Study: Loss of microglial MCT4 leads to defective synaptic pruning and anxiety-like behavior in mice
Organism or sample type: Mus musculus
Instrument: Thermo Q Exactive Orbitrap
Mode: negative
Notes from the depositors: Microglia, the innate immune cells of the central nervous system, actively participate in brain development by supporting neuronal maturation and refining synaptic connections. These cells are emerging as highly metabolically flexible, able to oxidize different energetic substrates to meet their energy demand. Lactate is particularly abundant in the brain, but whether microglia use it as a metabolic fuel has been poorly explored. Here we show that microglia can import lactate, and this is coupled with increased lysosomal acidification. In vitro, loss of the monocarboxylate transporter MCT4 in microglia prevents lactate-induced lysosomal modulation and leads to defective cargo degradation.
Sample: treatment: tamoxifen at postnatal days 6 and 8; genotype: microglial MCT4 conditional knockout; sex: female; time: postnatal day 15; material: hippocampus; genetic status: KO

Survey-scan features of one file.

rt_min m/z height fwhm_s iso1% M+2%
3.64 144.019 5.5e4 5 - -
3.64 106.037 3.5e4 6 - -
3.64 128.011 2.9e4 5 - -
3.64 131.011 2.6e4 5 - -
3.64 82.016 2.0e4 4 - -
3.64 105.032 1.5e4 7 - -
3.64 155.023 9.7e3 11 - -
3.64 170.010 8.5e3 6 - -
3.64 211.037 8.4e3 3 - -
3.64 183.054 5.4e3 3 - -
3.65 172.025 3.0e4 8 - -
3.65 148.014 2.6e4 5 - -
3.65 184.025 2.2e4 5 - -
3.65 145.027 1.1e4 6 - -
3.65 135.038 9.0e3 12 - -
3.65 216.052 7.1e3 7 - -
3.65 176.045 6.3e3 6 - -
3.66 107.036 2.8e4 5 - -
3.66 166.061 6.8e3 4 - -
3.68 237.098 7.4e3 5 - -
3.68 536.408 5.2e3 4 - -
3.69 224.068 9.6e3 6 - -
3.69 108.032 9.4e3 28 - -
3.69 122.054 9.2e3 10 - -
3.69 189.088 7.7e3 3 - -
3.69 228.100 7.6e3 11 - -
3.69 255.100 7.2e3 13 - -
3.69 173.065 6.7e3 11 - -
3.69 110.043 5.9e3 4 - -
3.70 223.037 7.0e3 6 - -
3.70 387.293 5.7e3 4 - -
3.70 151.025 2.1e4 3 - -
3.72 341.174 9.3e4 23 - -
3.73 701.594 7.0e4 6 - -
3.73 305.197 7.0e4 23 15 -
3.73 158.870 2.3e4 3 - -
3.73 180.033 2.0e4 3 - -
3.73 419.151 1.8e4 6 - -
3.73 425.185 1.8e4 11 - -
3.73 160.867 1.8e4 2 - -
3.73 641.570 1.0e4 14 - -
3.73 421.148 8.9e3 7 - -
3.74 87.007 6.4e4 6 - -
3.74 143.070 5.9e4 4 - -
3.74 245.103 5.9e4 3 - -
3.74 137.939 5.6e4 2 - -
3.74 687.578 5.1e4 3 54 -
3.74 241.011 4.2e4 2 - -
3.74 248.080 4.1e4 2 - -
3.74 467.286 3.7e4 6 33 -
3.74 453.271 3.1e4 2 - -
3.74 97.064 2.9e4 4 - -
3.74 187.061 2.9e4 12 - -
3.74 579.357 2.1e4 2 - -
3.74 289.129 2.1e4 3 - -
3.74 365.164 1.9e4 6 - -
3.74 154.050 1.5e4 2 - -
3.74 164.034 1.4e4 2 - -
3.74 169.086 1.4e4 4 - -
3.74 155.978 1.1e4 2 - -
3.74 297.243 8.2e3 2 - -
3.74 215.092 9.7e4 4 - -
3.74 231.087 8.9e4 3 - -
3.74 285.083 8.4e4 3 - -
3.74 94.924 6.9e4 4 - -
3.74 776.544 6.0e4 2 - -
3.74 130.956 6.0e4 4 - -
3.74 201.076 5.8e4 3 - -
3.74 818.591 5.3e4 2 46 -
3.74 804.575 5.0e4 2 - -
3.74 844.607 4.6e4 2 - -
3.74 736.492 4.4e4 2 - -
3.74 834.506 3.7e4 2 52 -
3.74 816.576 3.7e4 2 - -
3.74 173.056 3.5e4 2 - -
3.74 200.985 3.3e4 2 - -
3.74 257.103 3.1e4 4 - -
3.74 273.134 3.1e4 4 - -
3.74 229.108 3.1e4 3 - -
3.74 231.123 2.9e4 2 - -
3.74 273.098 2.8e4 3 - -
3.74 271.119 2.8e4 3 - -
3.74 802.560 2.7e4 2 - -
3.74 174.886 2.7e4 3 - -
3.74 213.076 2.6e4 3 - -
3.74 830.592 2.6e4 2 - -
3.74 227.092 2.4e4 3 - -
3.74 122.031 2.4e4 5 - -
3.74 243.087 2.2e4 2 - -
3.74 742.539 2.2e4 2 - -
3.74 287.113 2.2e4 2 - -
3.74 882.528 2.1e4 5 - -
3.74 301.129 2.1e4 2 - -
3.74 315.145 2.1e4 3 - -
3.74 747.566 2.0e4 2 - -
3.74 99.044 2.0e4 4 - -
3.74 241.108 1.9e4 5 - -
3.74 229.071 1.8e4 2 - -
3.74 125.059 1.8e4 2 - -
3.74 285.134 1.8e4 2 - -
3.74 812.523 1.8e4 2 - -
3.74 411.169 1.8e4 1 - -
3.74 112.014 1.8e4 2 - -
3.74 530.301 1.8e4 1 - -
3.74 716.523 1.8e4 2 - -
3.74 317.124 1.8e4 2 - -
3.74 566.346 1.7e4 3 - -
3.74 794.548 1.7e4 2 - -
3.74 199.060 1.7e4 3 - -
3.74 345.155 1.6e4 2 - -
3.74 766.511 1.6e4 3 - -
3.74 111.007 1.6e4 3 - -
3.74 255.087 1.6e4 3 - -
3.74 724.528 1.5e4 2 - -
3.74 299.150 1.5e4 2 - -
3.74 259.082 1.4e4 2 - -
3.74 108.900 1.4e4 2 - -
3.74 261.098 1.4e4 2 - -
3.74 331.140 1.3e4 2 - -
3.74 239.092 1.3e4 2 - -
3.74 329.160 1.3e4 2 - -
3.74 96.921 1.3e4 4 - -
3.74 223.118 1.2e4 4 - -
3.74 241.217 1.2e4 4 - -
3.74 407.265 1.2e4 20 - -
3.74 299.112 1.1e4 2 - -
3.74 313.129 1.1e4 2 - -
3.74 139.075 1.1e4 2 - -
3.74 301.093 1.0e4 2 - -
3.74 247.118 1.0e4 2 - -
3.74 245.066 9.4e3 3 - -
3.74 276.054 9.1e3 3 - -
3.74 227.041 9.0e3 4 - -
3.74 283.118 8.2e3 3 - -
3.74 403.289 6.9e3 2 - -
3.75 790.561 6.4e4 3 50 -
3.75 162.841 6.3e4 2 - -
3.75 164.839 5.3e4 2 - -
3.75 259.118 4.6e4 3 - -
3.75 137.034 3.9e4 3 - -
3.75 242.985 3.7e4 9 - -
3.75 540.330 3.7e4 3 - -
3.75 134.887 3.6e4 5 - -
3.75 568.361 3.2e4 4 - -
3.75 199.097 3.1e4 2 - -
3.75 761.581 3.1e4 4 - -
3.75 219.175 1.5e4 2 - -
3.75 359.171 1.5e4 2 - -
3.75 536.381 1.2e4 2 - -
3.75 153.091 1.2e4 2 - -
3.75 197.082 1.1e4 39 - -
3.75 287.150 1.1e4 3 - -
3.75 151.039 8.5e3 3 - -
3.76 173.081 9.6e4 2 - -
3.76 102.955 8.6e4 2 - -
3.76 142.019 7.8e4 2 - -
3.76 130.943 5.3e4 2 - -
3.76 119.945 3.8e4 1 - -
3.76 196.024 2.5e4 2 - -
3.77 167.833 9.4e4 2 - -
3.77 100.932 9.3e4 2 - -
3.77 215.128 8.4e4 1 - -
3.77 210.930 8.3e4 2 - -
3.77 192.958 8.2e4 2 - -
3.77 171.102 7.8e4 2 - -
3.77 174.991 7.4e4 3 - -
3.77 168.988 7.2e4 2 - -
3.77 71.012 7.0e4 3 - -
3.77 153.867 6.5e4 3 - -
3.77 229.144 6.1e4 2 - -
3.77 99.924 6.0e4 15 - -
3.77 103.039 4.9e4 4 - -
3.77 271.940 4.1e4 2 - -
3.77 241.144 4.1e4 2 - -
3.77 105.959 4.0e4 2 - -
3.77 142.974 4.0e4 2 - -
3.77 161.912 3.9e4 3 - -
3.77 212.978 3.5e4 2 - -
3.77 315.181 3.0e4 2 - -
3.77 243.123 3.0e4 3 - -
3.77 160.976 2.7e4 2 - -
3.77 169.833 2.4e4 6 - -
3.77 131.070 2.0e4 4 - -
3.77 100.003 1.9e4 4 - -
3.77 153.990 1.5e4 4 - -
3.77 214.832 9.8e4 2 - -
3.77 160.933 8.9e4 3 - -
3.77 75.007 8.4e4 5 - -
3.77 442.809 8.1e4 1 - -
3.77 265.148 7.5e4 1 - -
3.77 554.346 7.5e4 4 34 -
3.77 522.782 7.2e4 1 - -
3.77 462.815 6.5e4 1 - -
3.77 213.149 6.1e4 2 - -
3.77 226.943 6.0e4 1 - -
3.77 582.377 5.8e4 4 28 -
3.77 323.875 5.6e4 1 - -
3.77 383.876 4.8e4 1 - -
3.77 281.866 4.5e4 1 - -
3.77 85.028 4.1e4 4 - -
3.77 356.857 4.0e4 1 - -
3.77 282.207 3.7e4 3 - -
3.77 146.907 3.6e4 2 - -
3.77 157.086 3.3e4 4 - -
3.77 147.945 3.2e4 1 - -
3.77 381.880 3.2e4 2 - -
3.77 185.117 2.9e4 2 - -
3.77 138.969 2.9e4 5 - -
3.77 282.862 2.8e4 1 - -
3.77 580.361 2.8e4 4 - -
3.77 142.977 2.7e4 4 - -
3.77 72.992 2.4e4 6 - -
3.77 420.971 2.1e4 2 - -
3.77 241.940 2.0e4 2 - -
3.77 149.943 1.9e4 3 - -
3.77 175.952 1.7e4 3 - -
3.77 131.016 1.4e4 4 - -
3.78 196.885 9.1e4 2 - -
3.78 319.884 8.9e4 2 - -
3.78 181.939 8.7e4 2 - -
3.78 182.936 6.9e4 2 - -
3.78 460.820 6.4e4 1 - -
3.78 520.785 5.0e4 1 - -
3.78 518.790 4.8e4 2 - -
3.78 284.914 4.8e4 2 - -
3.78 286.910 4.2e4 2 - -
3.78 224.947 4.1e4 3 - -
3.78 204.928 3.5e4 2 - -
3.78 458.824 3.3e4 2 - -
3.78 303.903 3.0e4 2 - -
3.78 194.927 2.8e4 2 - -
3.78 144.973 2.6e4 2 - -
3.78 97.974 2.6e4 3 - -
3.78 303.083 2.5e4 12 - -
3.78 396.816 2.3e4 2 - -
3.78 243.902 2.3e4 2 - -
3.78 354.061 2.0e4 3 - -
3.78 624.314 1.9e4 2 - -
3.78 220.900 1.9e4 2 - -
3.78 261.913 1.9e4 2 - -
3.78 171.019 1.8e4 10 - -
3.78 88.039 1.3e4 8 - -
3.79 138.889 9.3e4 6 - -
3.79 99.970 8.1e4 3 - -
3.79 294.895 7.7e4 3 - -
3.79 164.888 5.2e4 18 - -
3.79 516.793 4.9e4 2 - -
3.79 161.888 3.9e4 5 - -
3.79 100.967 3.7e4 2 - -
3.79 78.964 3.4e4 2 - -
3.79 552.770 2.7e4 2 - -
3.79 532.764 2.2e4 2 - -
3.79 524.278 1.8e4 3 - -
3.79 130.086 1.7e4 5 - -
3.79 290.903 1.0e5 4 - -
3.79 156.942 7.5e4 6 - -
3.79 237.915 5.9e4 4 - -
3.79 452.278 5.5e4 4 - -
3.79 296.937 5.2e4 2 - -
3.79 298.933 5.1e4 2 - -
3.79 171.138 5.0e4 3 - -
3.79 434.824 4.9e4 5 36 -
3.79 514.797 4.5e4 2 - -
3.79 144.976 4.3e4 3 - -
3.79 204.903 3.9e4 33 - -
3.79 301.907 3.7e4 3 - -
3.79 177.948 3.7e4 4 - -
3.79 256.922 3.6e4 4 - -
3.79 255.196 3.6e4 2 - -
3.79 472.797 3.2e4 2 - -
3.79 317.888 2.9e4 2 - -
3.79 319.918 2.8e4 4 - -
3.79 296.882 2.7e4 2 - -
3.79 166.890 2.4e4 4 - -
3.79 293.898 2.4e4 3 - -
3.79 274.888 2.0e4 3 - -
3.79 294.941 1.9e4 3 - -
3.79 259.917 1.7e4 2 - -
3.79 291.902 1.7e4 3 - -
3.79 550.774 1.6e4 2 - -
3.79 143.914 1.6e4 3 - -
3.79 168.042 1.5e4 6 - -
3.79 282.251 1.0e4 10 - -
3.80 150.888 5.7e4 3 - -
3.80 202.945 3.2e4 4 - -
3.80 138.979 2.9e4 10 - -
3.80 200.949 2.4e4 6 - -
3.80 390.828 2.3e4 6 - -
3.80 314.893 1.8e4 3 - -
3.80 160.888 1.8e4 24 - -
3.80 185.154 1.8e4 2 - -
3.80 152.885 1.7e4 2 - -
3.80 145.061 1.6e4 4 - -
3.80 138.909 1.3e4 7 - -
3.80 336.841 1.1e4 2 - -
3.80 556.324 1.1e4 2 - -
3.81 156.000 4.0e4 34 - -
3.81 201.904 2.4e4 33 - -
3.81 344.921 1.7e4 3 - -
3.81 77.968 1.1e4 8 - -
3.81 372.862 8.6e4 6 26 75
3.81 432.828 4.0e4 6 - -
3.81 312.856 3.9e4 5 - -
3.81 478.293 3.5e4 4 - -
3.81 430.833 3.0e4 6 39 -
3.81 138.018 2.7e4 5 - -
3.81 176.894 2.7e4 9 - -
3.81 310.854 2.3e4 6 - -
3.81 208.934 2.0e4 3 - -
3.81 325.184 1.6e4 3 - -
3.81 308.855 1.5e4 5 - -
3.81 311.856 1.4e4 7 - -
3.81 584.356 1.3e4 3 - -
3.81 284.267 1.2e4 6 - -
3.81 302.051 1.0e4 8 - -
3.82 199.169 4.0e4 3 - -
3.82 215.009 2.7e4 9 - -
3.82 299.044 2.7e4 7 - -
3.82 602.346 1.9e4 3 - -
3.82 454.831 1.6e4 4 - -
3.82 135.898 1.2e4 3 - -
3.82 134.903 9.6e3 7 - -
3.82 244.982 9.4e3 6 - -
3.82 262.818 8.9e3 22 - -
3.83 309.856 2.3e4 5 - -
3.83 297.243 2.2e4 4 - -
3.83 314.857 1.3e4 10 - -
3.83 171.065 1.0e4 4 - -
3.83 130.956 8.7e3 13 - -
3.83 112.954 8.7e3 22 - -
3.83 353.856 4.9e4 8 - -
3.83 450.839 3.2e4 11 40 95
3.83 240.081 2.4e4 12 - -
3.83 306.857 2.0e4 6 - -
3.83 433.828 1.4e4 5 - -
3.83 151.039 1.1e4 5 - -
3.83 80.973 1.0e4 10 - -
3.84 225.185 1.1e4 2 - -
3.85 134.889 6.2e4 9 - -
3.85 234.819 4.0e4 11 - -
3.85 135.030 2.2e4 3 - -
3.85 177.902 1.7e4 8 - -
3.85 350.861 1.7e4 11 - -
3.85 213.185 1.5e4 3 - -
3.85 300.102 1.4e4 5 - -
3.85 232.952 1.2e4 5 - -
3.85 235.819 1.0e4 9 - -
3.85 241.081 7.4e3 11 - -
3.85 339.002 6.8e3 11 - -
3.86 94.982 1.7e4 10 - -
3.86 453.835 1.0e4 10 - -
3.86 65.013 9.8e4 19 - -
3.86 275.878 3.7e4 12 - -
3.86 199.850 2.1e4 17 - -
3.86 156.004 1.8e4 27 - -
3.86 234.913 1.3e4 6 - -
3.86 100.924 1.2e4 4 - -
3.86 200.942 9.1e3 11 - -
3.86 370.867 6.7e3 4 - -
3.87 146.023 2.5e4 19 - -
3.87 255.900 1.5e4 9 - -
3.87 332.877 1.5e4 9 - -
3.87 376.029 8.8e3 9 - -
3.87 261.025 7.9e3 10 - -
3.87 162.018 7.1e3 14 - -
3.87 361.019 5.8e3 7 - -
3.88 178.883 4.2e4 11 - -
3.88 252.924 1.4e4 8 - -
3.88 137.939 2.6e4 11 - -
3.88 215.859 1.6e4 14 - -
3.88 200.858 1.5e4 6 - -
3.88 375.804 1.1e4 7 - -
3.89 184.985 1.3e4 8 - -
3.89 167.019 1.1e4 15 - -
3.89 252.905 9.2e3 10 - -
3.89 171.047 8.4e3 10 - -
3.89 66.016 7.1e3 15 - -
3.90 135.944 6.3e4 11 - -
3.90 227.201 4.0e4 7 13 -
3.90 362.050 2.9e4 13 - -
3.90 221.066 2.3e4 15 - -
3.90 348.043 1.6e4 12 - -
3.90 239.936 1.0e4 10 - -
3.90 270.932 8.5e3 12 - -
3.90 118.950 8.4e3 6 - -
3.90 370.813 6.3e3 3 - -
3.90 100.990 5.9e3 11 - -
3.90 279.233 5.9e3 5 - -
3.90 161.099 9.5e4 16 - -
3.90 218.852 6.7e4 16 8 -
3.90 454.777 2.8e4 9 37 29
3.90 253.217 1.9e4 15 - -
3.90 254.913 1.7e4 10 - -
3.90 232.939 1.6e4 14 - -
3.90 298.825 1.2e4 9 - -
3.90 452.781 1.2e4 9 - -
3.90 318.777 1.2e4 11 - -
3.90 147.029 1.1e4 16 - -
3.90 363.034 1.0e4 10 - -
3.90 237.098 9.5e3 8 - -
